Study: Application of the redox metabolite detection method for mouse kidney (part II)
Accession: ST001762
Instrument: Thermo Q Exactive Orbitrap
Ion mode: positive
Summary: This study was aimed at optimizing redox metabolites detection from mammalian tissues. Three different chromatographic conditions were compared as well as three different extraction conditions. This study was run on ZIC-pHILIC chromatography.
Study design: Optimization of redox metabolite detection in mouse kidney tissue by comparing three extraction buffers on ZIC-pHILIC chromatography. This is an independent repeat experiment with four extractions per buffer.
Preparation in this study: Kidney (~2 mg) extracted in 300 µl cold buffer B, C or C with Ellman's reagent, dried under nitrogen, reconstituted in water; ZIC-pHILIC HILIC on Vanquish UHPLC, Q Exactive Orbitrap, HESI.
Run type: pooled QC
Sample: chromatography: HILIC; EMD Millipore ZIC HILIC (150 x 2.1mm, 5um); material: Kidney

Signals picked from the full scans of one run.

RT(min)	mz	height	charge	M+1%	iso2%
16.04	137.096	3.6e4	-	-	-
16.04	121.966	3.4e4	-	-	-
16.04	234.952	3.3e4	-	-	-
16.07	103.956	4.1e4	-	-	-
16.07	457.158	4.0e4	-	-	-
16.12	200.128	3.5e4	-	-	-
16.17	306.264	3.6e4	-	-	-
16.17	496.811	3.5e4	-	-	-
16.22	164.136	4.2e4	-	-	-
16.24	174.112	3.6e4	-	-	-
16.27	194.154	3.6e4	-	-	-
16.29	144.102	3.3e4	-	-	-
16.39	130.050	3.8e4	-	-	-
16.42	115.964	6.0e4	-	-	-
16.42	227.164	3.3e4	-	-	-
16.44	202.069	5.5e4	-	-	-
16.54	187.133	4.2e4	-	-	-
16.54	262.165	4.1e4	-	-	-
16.61	359.922	3.3e4	-	-	-
16.64	238.099	4.5e4	-	-	-
16.69	251.164	3.3e4	-	-	-
16.79	183.149	4.3e4	-	-	-
16.81	221.138	3.4e4	-	-	-
16.84	217.107	4.0e4	-	-	-
16.89	91.054	3.8e4	-	-	-
16.91	168.138	3.8e4	-	-	-
16.91	196.105	3.5e4	-	-	-
16.96	445.120	3.8e4	-	-	-
16.96	375.925	3.3e4	-	-	-
17.04	183.174	3.3e4	-	-	-
17.06	452.881	8.5e4	-	-	-
17.06	329.955	3.4e4	-	-	-
17.09	197.117	3.2e4	-	-	-
17.14	120.102	8.9e4	-	-	-
17.14	235.205	3.9e4	-	-	-
17.14	222.112	3.3e4	-	-	-
17.16	211.200	5.1e4	-	-	-
17.19	116.002	3.8e4	-	-	-
17.21	193.122	4.3e4	-	-	-
17.24	390.878	3.5e4	-	-	-
